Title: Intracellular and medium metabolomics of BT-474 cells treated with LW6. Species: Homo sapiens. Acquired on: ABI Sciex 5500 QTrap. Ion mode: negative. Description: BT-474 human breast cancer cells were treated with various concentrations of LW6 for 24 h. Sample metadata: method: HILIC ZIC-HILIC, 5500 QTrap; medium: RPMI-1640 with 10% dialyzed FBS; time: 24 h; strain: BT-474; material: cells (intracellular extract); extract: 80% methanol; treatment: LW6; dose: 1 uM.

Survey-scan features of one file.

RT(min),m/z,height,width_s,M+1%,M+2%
5.90,408.011,6.4e3,6,-,-
5.93,102.056,7.0e3,5,-,-
6.05,78.960,1.0e4,8,-,-
6.05,408.011,3.4e3,8,-,-
6.08,78.960,3.8e4,9,-,-
6.10,272.900,6.4e5,13,-,-
6.10,88.040,1.0e5,7,-,-
6.10,408.011,9.2e3,13,-,-
6.10,78.960,7.8e3,8,-,-
6.13,408.011,2.9e3,6,-,-
6.15,78.960,8.6e4,7,-,-
6.15,408.011,9.9e3,6,-,-
6.20,78.960,4.7e4,6,-,-
6.20,408.011,6.8e3,4,-,-
6.23,78.960,9.9e4,6,-,-
6.23,120.012,2.3e4,35,-,-
6.25,87.009,6.1e4,15,-,-
6.25,408.011,3.4e4,6,-,-
6.25,78.960,1.9e4,6,-,-
6.27,88.040,5.3e6,6,-,-
6.27,78.960,3.2e3,6,-,-
6.35,88.040,6.0e6,6,-,-
6.35,78.960,1.7e5,6,-,-
6.37,408.011,7.3e4,6,-,-
6.39,102.056,1.3e7,16,-,-
6.39,128.035,7.1e6,11,-,-
6.39,78.960,1.6e5,6,-,-
6.42,78.960,1.4e5,4,-,-
6.42,408.011,6.8e4,10,-,-
6.46,78.960,7.2e4,7,-,-
6.46,408.011,2.7e4,6,-,-
6.49,79.957,9.4e6,14,-,-
6.49,78.960,6.9e4,6,-,-
6.49,408.011,1.9e4,6,-,-
6.54,78.960,3.1e4,8,-,-
6.60,115.004,1.8e6,6,-,-
6.62,88.040,7.7e6,12,-,-
6.67,88.040,6.4e6,10,-,-
6.67,78.960,1.5e4,12,-,-
6.67,408.011,1.6e3,7,-,-
6.74,115.004,9.3e5,4,-,-
6.76,78.960,8.9e3,6,-,-
6.79,78.960,1.1e4,20,-,-
6.79,408.011,3.6e3,6,-,-
6.81,78.960,8.7e3,7,-,-
6.86,73.033,3.4e5,12,-,-
6.88,99.009,3.8e4,13,-,-
6.93,78.960,1.8e3,6,-,-
6.93,408.011,1.6e3,9,-,-
6.95,88.040,7.3e5,4,-,-
7.05,78.960,1.1e4,12,-,-
7.05,408.011,3.3e3,5,-,-
7.11,88.040,2.1e5,8,-,-
7.13,78.960,8.0e3,12,-,-
7.13,74.007,5.2e3,23,-,-
7.16,408.011,3.5e3,9,-,-
7.18,408.011,3.2e3,17,-,-
7.21,115.004,7.6e4,6,-,-
7.24,78.960,7.7e3,9,-,-
7.31,115.004,2.5e6,6,-,-
7.31,408.011,3.2e3,11,-,-
7.36,120.012,2.4e4,14,-,-
7.36,78.960,7.7e3,11,-,-
7.36,408.011,3.1e3,6,-,-
7.47,115.004,9.7e6,11,-,-
7.47,71.014,4.7e6,15,-,-
7.47,71.014,1.3e6,13,-,-
7.50,408.011,6.1e3,16,-,-
7.53,408.011,5.4e3,6,-,-
7.55,78.960,5.2e3,10,-,-
7.55,408.011,4.9e3,8,-,-
7.87,408.011,4.8e3,6,-,-
7.87,78.960,4.0e3,14,-,-
7.90,87.009,1.0e4,27,-,-
7.90,408.011,7.1e3,7,-,-
7.90,426.020,3.2e3,13,-,-
7.95,408.011,6.9e3,7,-,-
8.09,78.960,8.5e3,13,-,-
8.09,74.007,5.7e2,8,-,-
8.14,78.960,8.6e3,12,-,-
8.19,71.014,4.2e4,22,-,-
8.21,78.960,6.8e3,7,-,-
8.26,120.012,1.9e3,4,-,-
8.28,408.011,7.8e2,9,-,-
8.74,111.009,7.1e6,23,-,-
8.74,173.009,7.2e5,20,-,-
8.76,408.011,7.9e2,6,-,-
8.84,78.960,5.1e3,13,-,-
9.01,408.011,5.2e2,4,-,-
12.89,131.083,2.5e6,20,-,-
12.89,156.078,1.5e5,20,-,-
